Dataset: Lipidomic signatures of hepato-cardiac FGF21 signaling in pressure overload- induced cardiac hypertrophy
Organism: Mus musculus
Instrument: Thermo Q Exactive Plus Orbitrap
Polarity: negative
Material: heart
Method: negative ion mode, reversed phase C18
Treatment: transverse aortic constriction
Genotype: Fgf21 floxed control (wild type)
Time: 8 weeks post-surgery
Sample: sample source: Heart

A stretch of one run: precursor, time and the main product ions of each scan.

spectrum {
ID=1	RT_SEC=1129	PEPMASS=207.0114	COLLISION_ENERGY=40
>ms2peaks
68.9941 0.03
75.0017 0.01
79.9558 0.10
92.9943 0.06
104.9951 0.01
116.9944 0.08
118.9919 0.04
122.0597 0.02
128.8636 0.01
136.9843 0.01
139.8910 0.02
143.0107 0.02
143.0491 0.20
148.8994 0.02
160.8852 0.24
161.8849 0.04
162.0917 0.03
162.9824 0.06
164.8946 0.48
166.9921 0.07
171.8812 0.03
174.8602 1.00
186.9835 0.02
186.9989 0.07
207.0117 0.54
}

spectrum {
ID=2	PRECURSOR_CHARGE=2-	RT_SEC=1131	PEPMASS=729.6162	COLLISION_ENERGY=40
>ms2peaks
157.5553 0.46
240.1327 0.41
247.2283 0.46
256.7772 0.45
263.6636 0.43
311.1707 0.50
430.1613 0.45
611.1364 0.49
683.6057 1.00
948.8262 0.53
}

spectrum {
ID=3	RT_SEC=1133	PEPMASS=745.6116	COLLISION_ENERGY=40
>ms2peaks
60.0793 0.19
60.8876 0.19
61.9868 1.00
306.0081 0.22
456.0768 0.22
504.2050 0.23
699.6002 0.51
}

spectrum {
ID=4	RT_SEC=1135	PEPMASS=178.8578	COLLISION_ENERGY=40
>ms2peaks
62.9899 0.01
67.9270 0.01
68.9944 0.01
92.9944 0.05
111.0035 0.02
116.9197 0.01
130.9916 0.02
138.9988 0.01
148.1703 0.01
151.0504 0.01
159.0051 0.03
161.8848 0.13
162.8924 0.08
178.8577 1.00
}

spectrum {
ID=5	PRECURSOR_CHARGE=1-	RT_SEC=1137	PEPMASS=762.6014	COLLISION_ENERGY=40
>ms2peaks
61.9868 1.00
89.9869 0.01
112.8501 0.01
170.0200 0.01
260.0758 0.02
}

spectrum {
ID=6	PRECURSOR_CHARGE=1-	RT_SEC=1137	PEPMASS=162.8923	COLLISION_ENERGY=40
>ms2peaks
61.9868 0.04
68.9942 0.03
79.9559 0.03
91.0177 0.01
92.9943 0.24
94.9927 0.03
111.9466 0.01
114.9988 0.02
116.9196 0.05
118.9912 0.05
119.0484 0.01
135.0447 0.01
142.9919 0.12
145.8896 0.06
162.8926 1.00
}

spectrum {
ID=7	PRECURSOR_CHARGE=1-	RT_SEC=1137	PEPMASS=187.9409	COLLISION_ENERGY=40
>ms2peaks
58.0283 0.09
88.0749 0.02
99.9244 0.76
101.9397 0.02
102.0550 0.01
115.9194 0.36
116.0708 0.02
116.9273 0.22
143.8979 1.00
144.8968 0.05
144.9221 0.03
159.8930 0.93
160.8921 0.06
161.0551 0.02
175.9413 0.02
}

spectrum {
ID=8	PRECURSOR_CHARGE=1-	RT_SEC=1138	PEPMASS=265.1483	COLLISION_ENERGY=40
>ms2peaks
68.9942 0.02
74.0232 0.11
79.9558 0.02
96.9587 1.00
108.0437 0.02
116.9945 0.03
121.8450 0.01
122.1153 0.01
124.0392 0.02
128.9943 0.03
137.0005 0.02
140.9950 0.02
150.0545 0.02
156.9892 0.02
161.0016 0.02
176.9957 0.03
178.9913 0.04
180.9897 0.02
181.0065 0.01
190.0869 0.06
197.0026 0.02
204.9909 0.03
205.0083 0.02
216.9892 0.06
224.9976 0.03
244.9845 0.05
245.0053 0.03
265.1481 0.72
}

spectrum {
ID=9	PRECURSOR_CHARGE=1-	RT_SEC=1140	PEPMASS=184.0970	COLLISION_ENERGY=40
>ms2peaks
57.0329 0.07
70.0285 0.06
70.0334 0.09
81.0107 0.04
83.0488 0.40
86.0232 1.00
97.0645 0.23
99.9242 0.09
107.0490 0.06
112.0154 0.07
122.0963 0.22
123.0805 0.21
124.0750 0.05
140.1067 0.06
140.8988 0.85
156.8940 0.70
167.0703 0.42
184.0963 0.62
}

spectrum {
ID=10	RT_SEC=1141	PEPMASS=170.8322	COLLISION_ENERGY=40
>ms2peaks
66.0241 0.08
82.9925 0.23
92.9942 0.74
102.9988 0.27
104.9945 1.00
120.9895 0.21
130.9940 0.19
142.9915 0.60
151.0000 0.31
154.9055 0.10
170.8329 0.18
}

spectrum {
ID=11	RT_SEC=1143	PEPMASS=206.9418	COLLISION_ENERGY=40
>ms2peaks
68.9941 0.02
79.9559 0.01
92.9943 0.06
102.9985 0.02
116.9946 0.04
118.9917 0.06
122.0599 0.02
123.0050 0.02
125.0006 0.02
138.9985 0.02
143.0115 0.02
143.0489 0.03
147.8911 0.02
148.8995 0.04
150.0552 0.02
162.0916 0.01
162.9821 0.07
164.8946 1.00
166.9918 0.05
174.8601 0.01
186.9984 0.05
189.1025 0.01
206.9422 0.14
}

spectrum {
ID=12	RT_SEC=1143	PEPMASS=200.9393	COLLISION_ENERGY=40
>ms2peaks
94.9921 0.02
99.9245 0.14
101.0705 0.04
115.9197 0.02
116.9942 0.02
130.0496 0.05
132.9895 0.03
139.1119 0.01
140.9945 0.01
141.8889 0.02
142.8971 0.03
158.8921 1.00
159.8930 0.03
160.9850 0.02
161.0007 0.02
180.9916 0.05
181.0067 0.01
200.9397 0.12
}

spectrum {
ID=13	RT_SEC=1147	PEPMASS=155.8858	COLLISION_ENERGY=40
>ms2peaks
57.9741 0.01
58.0282 0.02
59.0125 0.01
75.9642 0.01
84.0439 0.02
85.0280 0.01
97.0279 0.01
128.0948 0.01
139.8908 0.10
155.8860 1.00
}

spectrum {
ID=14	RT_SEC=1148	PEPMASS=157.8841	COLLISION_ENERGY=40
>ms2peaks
53.9653 0.01
58.0283 0.27
59.0123 0.02
65.0585 0.01
68.0489 0.01
98.0596 0.04
99.9243 0.02
112.0754 0.03
113.9249 0.03
114.0909 0.07
115.9193 0.04
116.0704 0.34
131.0886 0.01
140.0175 0.01
140.0707 0.07
141.8892 0.09
157.8842 1.00
}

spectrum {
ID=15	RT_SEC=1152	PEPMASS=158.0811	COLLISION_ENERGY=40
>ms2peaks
58.0283 0.15
98.0598 0.03
99.9244 0.04
100.9323 0.02
112.0754 0.01
113.9249 0.01
114.0912 0.05
115.9194 1.00
116.0704 0.20
116.9273 0.05
132.9225 0.01
140.0705 0.04
141.8892 0.07
142.8897 0.03
158.0810 0.06
}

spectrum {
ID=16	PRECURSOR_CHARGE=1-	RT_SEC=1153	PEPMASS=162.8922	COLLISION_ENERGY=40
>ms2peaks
91.0176 0.01
92.9943 0.03
118.9914 0.01
142.9916 0.01
145.8895 0.07
162.8925 1.00
}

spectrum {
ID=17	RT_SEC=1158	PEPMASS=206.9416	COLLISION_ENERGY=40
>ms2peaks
68.9944 0.01
69.9323 0.01
75.0017 0.01
92.9945 0.06
102.9986 0.01
111.0055 0.01
116.9946 0.02
118.9918 0.05
123.0053 0.01
136.9847 0.01
143.0487 0.02
147.8922 0.02
148.8992 0.04
160.8860 0.03
162.9820 0.06
164.8946 1.00
166.9925 0.04
174.8602 0.18
186.9987 0.04
206.9424 0.13
}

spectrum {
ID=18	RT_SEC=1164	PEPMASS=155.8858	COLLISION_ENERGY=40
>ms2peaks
57.9742 0.01
58.0283 0.02
84.0440 0.02
85.0282 0.01
103.0211 0.01
139.8909 0.09
155.8860 1.00
}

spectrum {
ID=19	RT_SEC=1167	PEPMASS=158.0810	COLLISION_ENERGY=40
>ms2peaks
58.0283 0.19
98.0598 0.02
99.9245 0.05
100.9321 0.02
112.0753 0.01
114.0912 0.06
115.9194 1.00
116.0704 0.22
116.9273 0.05
140.0702 0.06
141.8895 0.08
142.8899 0.04
158.0814 0.09
}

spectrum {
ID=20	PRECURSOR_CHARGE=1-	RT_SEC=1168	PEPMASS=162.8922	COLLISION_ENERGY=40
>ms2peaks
92.9943 0.03
118.9913 0.01
142.9914 0.02
145.8896 0.05
162.8925 1.00
}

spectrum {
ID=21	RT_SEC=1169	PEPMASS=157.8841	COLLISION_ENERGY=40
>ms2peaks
58.0283 0.30
98.0596 0.05
99.9239 0.02
112.0758 0.02
113.9250 0.02
114.0911 0.08
115.9191 0.03
116.0704 0.34
127.0764 0.01
140.0707 0.08
141.8893 0.11
157.8843 1.00
}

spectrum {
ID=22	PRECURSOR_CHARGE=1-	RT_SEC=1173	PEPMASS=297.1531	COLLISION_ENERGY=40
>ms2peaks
50.0512 0.01
79.9557 0.02
121.1438 0.02
165.1902 0.02
183.0114 0.50
184.0184 0.03
196.1454 0.02
197.0272 0.04
199.8503 0.02
216.0091 0.03
226.9951 0.02
228.9897 0.02
256.9834 0.02
297.1528 1.00
}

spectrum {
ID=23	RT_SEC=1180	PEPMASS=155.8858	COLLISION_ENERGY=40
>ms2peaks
58.0282 0.02
82.9437 0.01
84.0439 0.02
139.8908 0.09
155.8860 1.00
}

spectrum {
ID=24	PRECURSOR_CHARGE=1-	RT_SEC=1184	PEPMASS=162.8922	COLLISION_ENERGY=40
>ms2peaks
91.0174 0.01
92.9944 0.03
116.9198 0.01
118.9914 0.01
119.0484 0.01
142.9915 0.02
145.8895 0.06
162.8925 1.00
}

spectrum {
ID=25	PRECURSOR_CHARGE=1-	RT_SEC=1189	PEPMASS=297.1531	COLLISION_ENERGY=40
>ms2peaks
160.1497 0.02
183.0113 0.46
184.0193 0.03
188.9964 0.02
197.0267 0.05
216.0103 0.02
217.0326 0.01
256.9838 0.03
297.1530 1.00
}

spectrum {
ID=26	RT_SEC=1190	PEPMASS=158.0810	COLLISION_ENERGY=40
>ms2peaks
58.0284 0.21
98.0597 0.04
99.9244 0.04
100.9323 0.01
112.0752 0.02
113.9248 0.01
114.0911 0.06
115.9194 1.00
116.0704 0.29
116.9271 0.04
140.0704 0.05
141.8891 0.08
142.8902 0.03
158.0810 0.12
}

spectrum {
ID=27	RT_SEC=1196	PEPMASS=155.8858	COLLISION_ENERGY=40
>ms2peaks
58.0283 0.01
84.0443 0.02
85.0279 0.01
86.0237 0.01
114.0554 0.01
139.8909 0.08
155.8860 1.00
}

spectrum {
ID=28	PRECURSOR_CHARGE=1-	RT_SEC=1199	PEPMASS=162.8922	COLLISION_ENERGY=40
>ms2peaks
91.0177 0.01
92.9944 0.03
116.9195 0.02
118.9912 0.01
119.0489 0.01
142.9913 0.02
145.8896 0.06
162.8925 1.00
}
